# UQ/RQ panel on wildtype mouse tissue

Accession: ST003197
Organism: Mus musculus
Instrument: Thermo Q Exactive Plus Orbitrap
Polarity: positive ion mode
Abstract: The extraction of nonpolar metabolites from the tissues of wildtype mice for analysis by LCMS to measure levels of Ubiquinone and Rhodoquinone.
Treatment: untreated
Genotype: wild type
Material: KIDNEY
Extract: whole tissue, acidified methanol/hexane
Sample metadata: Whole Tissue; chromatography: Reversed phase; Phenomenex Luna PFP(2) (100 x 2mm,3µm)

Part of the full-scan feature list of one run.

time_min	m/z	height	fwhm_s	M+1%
4.29	682.630	2.0e4	2	-
4.29	983.569	1.8e4	2	-
4.30	934.614	6.9e4	6	-
4.30	866.678	5.9e4	12	-
4.30	600.473	5.8e4	17	-
4.30	656.622	5.7e4	4	33
4.30	824.652	5.1e4	3	-
4.30	851.623	4.8e4	11	-
4.30	614.486	4.5e4	10	-
4.30	652.557	4.5e4	7	-
4.30	717.562	3.6e4	6	-
4.30	731.577	3.6e4	4	-
4.30	703.558	3.5e4	9	-
4.30	683.527	3.5e4	11	-
4.30	724.633	3.1e4	7	-
4.30	857.671	3.1e4	5	-
4.30	882.660	3.1e4	13	-
4.30	797.642	2.9e4	6	-
4.30	604.971	2.8e4	12	-
4.30	611.356	2.7e4	22	-
4.30	837.616	2.6e4	9	-
4.30	929.689	2.5e4	7	-
4.30	966.709	2.1e4	4	-
4.30	667.591	1.8e4	4	-
4.31	989.728	4.7e4	9	-
4.31	730.572	4.4e4	3	-
4.31	689.532	4.1e4	4	-
4.31	913.718	4.0e4	9	-
4.31	937.736	3.9e4	9	-
4.31	624.549	3.7e4	8	-
4.31	686.392	3.7e4	12	-
4.31	622.549	3.6e4	13	-
4.31	618.474	3.3e4	7	-
4.31	743.587	3.2e4	9	-
4.31	931.678	2.8e4	10	-
4.31	695.599	2.8e4	7	-
4.31	980.721	2.7e4	8	84
4.31	969.726	2.7e4	8	-
4.31	710.496	2.1e4	3	-
4.31	948.725	1.9e4	13	72
4.32	729.419	6.8e4	25	39
4.32	909.691	6.3e4	9	77
4.32	742.577	3.7e4	12	-
4.32	733.552	3.6e4	17	-
4.32	635.450	3.4e4	12	-
4.32	692.539	3.3e4	7	-
4.32	618.486	3.3e4	10	-
4.32	660.494	3.1e4	14	-
4.32	812.656	3.0e4	10	-
4.32	741.562	2.9e4	9	-
4.32	817.593	2.6e4	15	-
4.32	655.381	2.5e4	26	-
4.32	953.722	2.4e4	4	-
4.32	899.624	2.3e4	8	-
4.32	602.468	2.0e4	6	-
4.32	637.553	1.9e4	10	-
4.32	762.581	1.9e4	5	-
4.32	649.437	1.9e4	3	-
4.32	708.618	1.8e4	3	-
4.33	922.742	6.3e4	4	-
4.33	923.758	6.2e4	3	53
4.33	869.715	6.2e4	9	-
4.33	946.724	4.5e4	6	-
4.33	891.688	4.5e4	12	69
4.33	907.684	4.1e4	7	75
4.33	632.641	3.8e4	4	-
4.33	756.613	3.7e4	5	-
4.33	892.688	3.7e4	15	-
4.33	884.695	3.6e4	2	-
4.33	790.654	2.6e4	9	-
4.33	765.527	2.3e4	3	-
4.33	693.480	2.3e4	3	-
4.33	663.990	2.1e4	5	-
4.33	722.039	2.0e4	15	-
4.33	600.611	1.9e4	4	-
4.34	779.094	4.5e4	7	-
4.34	751.054	2.1e4	7	-
4.34	889.647	2.0e4	4	-
4.36	782.663	6.8e4	5	-
4.36	630.620	6.3e4	9	21
4.36	954.729	5.6e4	10	-
4.36	850.682	4.5e4	9	-
4.36	846.617	3.7e4	2	-
4.36	715.553	3.5e4	6	-
4.36	996.730	3.1e4	4	-
4.36	801.601	3.0e4	11	-
4.36	851.702	2.7e4	6	-
4.36	721.554	2.6e4	5	-
4.36	816.646	2.6e4	3	-
4.37	825.672	4.1e4	10	-
4.37	828.681	4.0e4	6	-
4.37	842.671	3.0e4	7	-
4.37	984.745	2.0e4	7	-
4.38	832.698	6.0e4	3	-
4.38	802.668	4.9e4	5	58
4.38	804.632	4.7e4	8	-
4.38	808.117	4.2e4	7	-
4.38	650.558	3.5e4	9	-
4.38	746.561	3.3e4	7	-
4.38	856.667	2.6e4	8	-
4.38	670.530	2.5e4	4	-
4.38	620.529	2.2e4	9	-
4.39	684.540	5.8e4	7	-
4.39	855.683	3.4e4	4	-
4.39	843.649	2.4e4	5	-
4.39	741.576	2.2e4	4	-
4.39	739.507	2.2e4	6	-
4.39	626.571	2.1e4	2	-
4.39	671.548	1.9e4	7	-
4.39	900.643	1.8e4	6	-
4.40	680.592	4.4e4	7	-
4.40	636.562	4.2e4	11	-
4.40	811.655	2.6e4	7	-
4.40	630.510	2.4e4	8	-
4.41	657.527	3.6e4	9	-
4.41	846.606	2.9e4	4	67
4.41	713.564	2.6e4	11	-
4.41	814.653	2.5e4	6	-
4.41	966.742	2.2e4	6	-
4.41	861.610	2.1e4	10	-
4.41	953.736	1.9e4	5	-
4.41	623.563	1.9e4	5	-
4.41	819.580	1.8e4	4	-
4.42	638.572	6.8e4	18	42
4.42	920.725	6.0e4	17	-
4.42	810.668	5.9e4	6	-
4.42	694.604	5.8e4	7	46
4.42	911.715	5.6e4	15	-
4.42	736.633	5.0e4	7	49
4.42	894.175	5.0e4	6	29
4.42	780.653	3.5e4	4	-
4.42	936.732	3.5e4	7	-
4.42	745.579	3.5e4	10	-
4.42	827.612	3.4e4	8	-
4.42	939.725	3.2e4	12	-
4.42	632.648	3.2e4	7	-
4.42	668.607	3.1e4	10	-
4.42	724.650	3.1e4	5	-
4.42	650.578	3.0e4	4	-
4.42	969.740	2.8e4	2	-
4.42	797.662	2.8e4	6	-
4.42	879.742	2.5e4	4	-
4.42	978.776	2.4e4	4	-
4.42	791.529	2.4e4	8	-
4.42	621.541	2.3e4	12	-
4.42	667.606	2.0e4	6	-
4.43	910.717	4.1e4	6	-
4.43	700.561	3.7e4	8	-
4.43	689.516	3.7e4	7	-
4.43	937.723	3.5e4	10	-
4.43	773.443	3.4e4	4	22
4.43	699.555	3.2e4	5	-
4.43	802.582	3.1e4	4	-
4.43	698.541	2.9e4	8	56
4.43	923.196	2.8e4	5	-
4.43	938.740	2.8e4	7	-
4.43	686.409	2.7e4	5	-
4.43	906.731	2.5e4	5	-
4.43	723.642	2.1e4	4	-
4.43	962.740	1.9e4	4	-
4.44	703.580	4.6e4	7	-
4.44	908.718	3.2e4	5	-
4.44	624.580	3.1e4	4	-
4.44	728.580	3.1e4	3	-
4.44	676.520	2.9e4	11	-
4.44	882.723	2.9e4	4	-
4.44	929.706	2.6e4	6	-
4.44	878.719	2.5e4	9	-
4.45	738.492	4.3e4	3	-
4.45	759.588	3.4e4	5	-
4.45	723.497	2.3e4	4	-
4.46	769.558	3.0e4	4	-
4.46	934.724	2.7e4	6	-
4.46	694.461	2.5e4	3	-
4.46	649.423	2.3e4	5	-
4.46	669.533	2.2e4	4	-
4.46	735.624	2.0e4	4	-
4.47	692.618	2.9e4	3	-
4.47	851.721	2.1e4	3	-
4.48	693.602	2.8e4	3	-
4.49	682.629	5.4e4	7	-
4.49	738.640	5.3e4	15	-
4.49	780.681	5.1e4	4	47
4.49	678.594	4.8e4	15	-
4.49	664.588	4.1e4	6	-
4.49	679.608	3.4e4	4	-
4.49	754.647	3.4e4	9	-
4.49	709.632	2.7e4	4	-
4.49	779.674	2.6e4	7	-
4.49	620.541	2.5e4	5	-
4.49	667.616	2.2e4	5	-
4.50	750.658	6.6e4	9	58
4.50	611.622	5.7e4	4	-
4.50	782.681	5.7e4	11	-
4.50	722.633	5.4e4	12	-
4.50	736.655	4.6e4	7	56
4.50	978.763	3.4e4	7	-
4.50	665.599	2.8e4	6	-
4.50	748.644	2.8e4	6	-
4.51	775.577	6.0e4	7	-
4.51	952.755	5.3e4	7	-
4.51	980.783	5.1e4	3	-
4.51	610.532	4.6e4	3	-
4.51	637.579	4.1e4	8	-
4.51	985.735	3.4e4	7	-
4.51	982.732	3.2e4	4	-
4.51	906.698	2.7e4	5	-
4.51	677.597	2.4e4	4	-
4.52	717.545	7.0e4	7	-
4.52	629.550	6.9e4	4	-
4.52	927.727	6.4e4	7	-
4.52	625.518	5.8e4	2	-
4.52	733.543	5.7e4	9	-
4.52	951.720	5.0e4	6	-
4.52	607.565	4.7e4	4	-
4.52	907.680	4.7e4	12	-
4.52	930.700	4.5e4	6	-
4.52	977.740	4.2e4	4	-
4.52	627.529	3.6e4	5	-
4.52	669.423	3.0e4	4	39
4.52	604.607	2.9e4	4	-
4.52	605.403	2.6e4	12	-
4.52	630.540	2.5e4	4	-
4.52	637.391	2.3e4	6	-
4.52	611.352	1.9e4	6	-
4.52	683.434	1.8e4	4	-
4.53	988.733	7.0e4	3	77
4.53	916.675	6.9e4	5	-
4.53	880.745	6.9e4	6	-
4.53	939.707	6.8e4	5	-
4.53	755.579	6.7e4	4	-
4.53	725.537	6.6e4	5	-
4.53	881.746	6.5e4	5	-
4.53	854.709	6.3e4	6	-
4.53	669.549	6.2e4	4	-
4.53	966.731	5.6e4	6	-
4.53	751.522	5.3e4	2	-
4.53	887.674	5.2e4	6	-
4.53	666.513	4.6e4	4	-
4.53	984.710	4.3e4	4	-
4.53	817.466	4.3e4	6	-
4.53	671.566	3.9e4	9	-
4.53	948.749	3.8e4	9	-
4.53	632.634	3.5e4	10	-
4.53	721.489	3.0e4	4	-
4.53	748.542	3.0e4	7	-
4.53	646.532	2.6e4	3	-
4.53	619.427	1.8e4	6	-
4.54	850.779	6.9e4	4	-
4.54	903.809	6.7e4	5	77
4.54	931.693	6.4e4	5	72
4.54	840.666	6.2e4	5	-
4.54	946.748	5.5e4	9	-
4.54	652.450	4.9e4	2	-
4.54	607.573	4.8e4	11	-
4.54	713.584	4.7e4	7	-
4.54	984.727	4.6e4	6	-
4.54	664.607	4.2e4	5	-
4.54	948.771	4.0e4	10	-
4.54	932.866	3.2e4	3	60
4.54	987.740	2.9e4	7	-
4.54	605.411	2.7e4	14	-
4.54	665.619	2.7e4	5	-
4.54	669.645	2.2e4	2	-
4.55	708.638	6.1e4	11	55
4.55	906.844	5.8e4	4	51
4.55	884.692	5.8e4	13	-
4.55	740.615	5.4e4	6	-
4.55	838.647	5.4e4	4	-
4.55	652.614	5.3e4	8	-
4.55	741.618	5.2e4	4	-
4.55	726.577	5.0e4	4	-
4.55	647.586	2.1e4	9	-
4.55	653.627	1.9e4	4	-
4.56	698.596	7.0e4	2	-
4.56	699.612	5.7e4	4	-
4.56	656.549	5.6e4	7	-
4.56	722.656	5.4e4	10	56
4.56	710.647	5.0e4	7	-
4.56	626.602	4.6e4	6	-
4.56	730.249	4.5e4	2	-
4.56	638.659	4.1e4	6	-
4.56	640.597	3.7e4	13	-
4.56	694.642	3.4e4	7	50
4.56	645.586	2.9e4	3	-
4.56	651.620	2.8e4	7	-
4.56	623.588	2.7e4	9	-
4.56	890.804	2.5e4	4	-
4.56	768.685	2.5e4	4	-
4.58	932.713	5.7e4	6	-
4.58	978.788	4.2e4	7	64
4.58	622.578	3.4e4	7	-
4.58	878.747	3.2e4	5	-
4.58	648.594	2.7e4	6	-
4.59	693.540	6.8e4	6	-
4.59	688.616	6.5e4	4	-
4.59	613.614	6.3e4	46	-
4.59	764.673	6.3e4	6	66
4.59	780.650	6.2e4	4	-
4.59	706.638	5.9e4	6	-
4.59	908.733	5.3e4	14	-
4.59	650.617	3.9e4	12	-
4.59	806.702	3.9e4	3	-
4.59	689.611	3.5e4	4	-
4.59	732.660	2.9e4	4	-
4.59	963.691	2.8e4	2	-
4.59	649.604	2.3e4	3	-
4.59	692.634	2.2e4	6	-
4.60	785.587	6.5e4	5	-
4.60	663.589	4.3e4	5	-
4.60	949.709	3.6e4	3	-
4.60	790.697	3.0e4	3	49
4.60	630.535	2.0e4	4	-
4.62	726.569	4.8e4	3	-
4.63	645.606	7.0e4	4	-
4.63	858.678	4.8e4	5	-
4.63	608.503	3.6e4	6	-
4.63	658.493	3.1e4	3	-
4.63	824.713	3.0e4	4	-
4.63	905.645	2.2e4	4	-
4.64	822.719	6.6e4	6	-
4.64	867.697	5.9e4	5	-
4.64	743.619	5.1e4	4	-
4.64	850.684	4.4e4	4	-
4.64	631.555	4.2e4	5	-
4.64	758.561	3.8e4	7	-
4.64	863.611	3.8e4	4	-
4.64	631.470	3.5e4	3	52
4.64	859.693	3.4e4	3	-
4.64	759.564	3.4e4	10	-
4.64	823.735	2.9e4	3	-
4.64	706.518	2.9e4	4	-
4.64	668.624	2.8e4	4	-
4.64	661.497	2.7e4	10	-
4.64	620.544	1.9e4	8	-
4.64	673.593	1.8e4	4	-
4.65	691.522	6.4e4	3	-
4.65	964.799	5.9e4	6	-
4.65	868.715	5.4e4	13	-
4.65	870.721	5.4e4	6	-
4.65	885.697	5.1e4	8	79
4.65	670.561	4.9e4	7	-
4.65	946.758	4.5e4	13	-
4.65	864.732	4.2e4	3	-
4.65	671.581	4.0e4	4	-
4.65	874.765	3.8e4	5	-
4.65	848.744	3.5e4	5	-
4.65	721.643	3.4e4	4	-
4.65	901.690	3.3e4	7	-
4.65	642.373	3.1e4	44	-
4.65	802.659	2.9e4	6	-
4.65	643.519	2.8e4	4	-
4.65	698.592	2.7e4	5	-
4.65	876.776	2.4e4	4	-
4.66	911.712	6.9e4	14	-
4.66	912.728	5.3e4	6	-
4.66	773.588	5.3e4	4	-
4.66	820.697	4.9e4	7	-
4.66	826.642	4.8e4	3	-
4.66	843.692	4.5e4	6	-
4.66	951.737	4.3e4	6	74
4.66	926.761	4.3e4	3	-
4.66	771.646	3.6e4	4	-
4.66	783.660	3.4e4	7	-
4.66	808.723	3.2e4	2	-
4.66	978.765	3.1e4	6	-
4.66	877.688	2.8e4	3	-
4.66	795.686	2.6e4	2	-
4.66	812.510	2.3e4	3	-
4.66	675.512	2.3e4	9	-
4.66	690.619	2.3e4	6	-
4.66	862.759	2.2e4	8	-
4.66	745.633	2.1e4	4	-
4.66	735.531	1.9e4	8	-
4.67	742.625	5.6e4	7	-
4.67	951.720	4.7e4	12	-
4.67	804.686	4.6e4	6	-
4.67	949.723	4.2e4	2	95
4.67	805.562	3.7e4	5	-
4.67	757.625	3.5e4	4	-
4.67	853.717	3.2e4	10	-
4.67	837.715	2.5e4	8	-
4.67	789.657	2.3e4	12	-
4.67	649.435	2.3e4	4	-
4.67	689.513	1.8e4	4	-
4.68	980.801	6.1e4	5	52
4.68	873.728	5.5e4	6	-
4.68	791.540	5.4e4	7	-
4.68	845.635	3.8e4	6	-
4.68	965.699	2.9e4	6	-
4.68	778.558	2.5e4	4	-
4.68	782.560	1.9e4	4	-
4.69	721.503	5.6e4	6	-
4.69	780.551	3.5e4	6	-
4.69	677.613	2.7e4	4	-
4.70	663.756	7.0e4	4	52
4.70	680.724	6.8e4	2	56
4.70	796.373	6.8e4	2	-
4.70	766.376	6.2e4	4	40
4.70	663.153	6.2e4	4	50
